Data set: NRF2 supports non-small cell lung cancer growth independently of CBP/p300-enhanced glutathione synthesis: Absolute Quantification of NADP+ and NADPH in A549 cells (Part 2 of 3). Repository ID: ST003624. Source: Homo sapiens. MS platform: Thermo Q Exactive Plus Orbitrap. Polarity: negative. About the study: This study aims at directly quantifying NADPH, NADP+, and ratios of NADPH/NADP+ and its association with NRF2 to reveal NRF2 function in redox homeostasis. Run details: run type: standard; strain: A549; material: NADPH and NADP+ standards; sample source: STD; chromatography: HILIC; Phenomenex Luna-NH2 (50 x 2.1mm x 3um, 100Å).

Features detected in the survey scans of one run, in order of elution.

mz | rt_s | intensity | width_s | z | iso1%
584.952 | 29 | 2.6e4 | 3 | - | -
173.086 | 29 | 1.2e6 | 53 | 1 | 10
226.135 | 29 | 5.3e5 | 7 | 1 | 19
100.934 | 29 | 4.7e5 | 4 | - | -
235.182 | 29 | 3.7e5 | 6 | 1 | 19
105.046 | 29 | 3.6e5 | 6 | - | -
76.970 | 29 | 3.2e5 | 2 | - | -
186.974 | 29 | 2.8e5 | 4 | - | -
131.062 | 29 | 2.1e5 | 15 | - | -
130.944 | 29 | 1.1e5 | 3 | - | -
116.973 | 29 | 1.0e5 | 4 | - | -
492.991 | 29 | 1.0e5 | 5 | - | -
212.120 | 29 | 9.2e4 | 13 | - | -
119.062 | 29 | 6.2e4 | 5 | - | -
115.031 | 29 | 5.3e4 | 6 | - | -
101.934 | 29 | 5.1e4 | 3 | - | -
169.963 | 29 | 4.3e4 | 4 | - | -
192.912 | 29 | 3.7e4 | 11 | - | -
599.299 | 29 | 3.6e4 | 3 | - | -
564.345 | 29 | 3.4e4 | 1 | - | -
98.025 | 29 | 3.4e4 | 3 | - | -
732.984 | 29 | 3.1e4 | 3 | - | -
218.130 | 29 | 2.9e4 | 2 | - | -
187.973 | 29 | 2.7e4 | 2 | - | -
168.963 | 30 | 3.3e5 | 5 | - | -
198.104 | 30 | 3.3e5 | 15 | 1 | 13
301.167 | 30 | 2.1e5 | 15 | - | -
357.156 | 30 | 1.4e5 | 3 | - | -
145.077 | 30 | 1.2e5 | 10 | - | -
129.046 | 30 | 9.1e4 | 7 | - | -
117.929 | 30 | 7.8e4 | 5 | - | -
123.057 | 30 | 7.4e4 | 7 | - | -
246.994 | 30 | 6.8e4 | 3 | - | -
215.132 | 30 | 6.3e4 | 9 | - | -
285.047 | 30 | 5.0e4 | 10 | - | -
166.051 | 30 | 4.2e4 | 2 | - | -
265.075 | 30 | 4.2e4 | 2 | - | -
62.986 | 30 | 3.2e4 | 2 | - | -
177.056 | 30 | 2.6e4 | 4 | - | -
125.066 | 30 | 1.0e5 | 3 | - | -
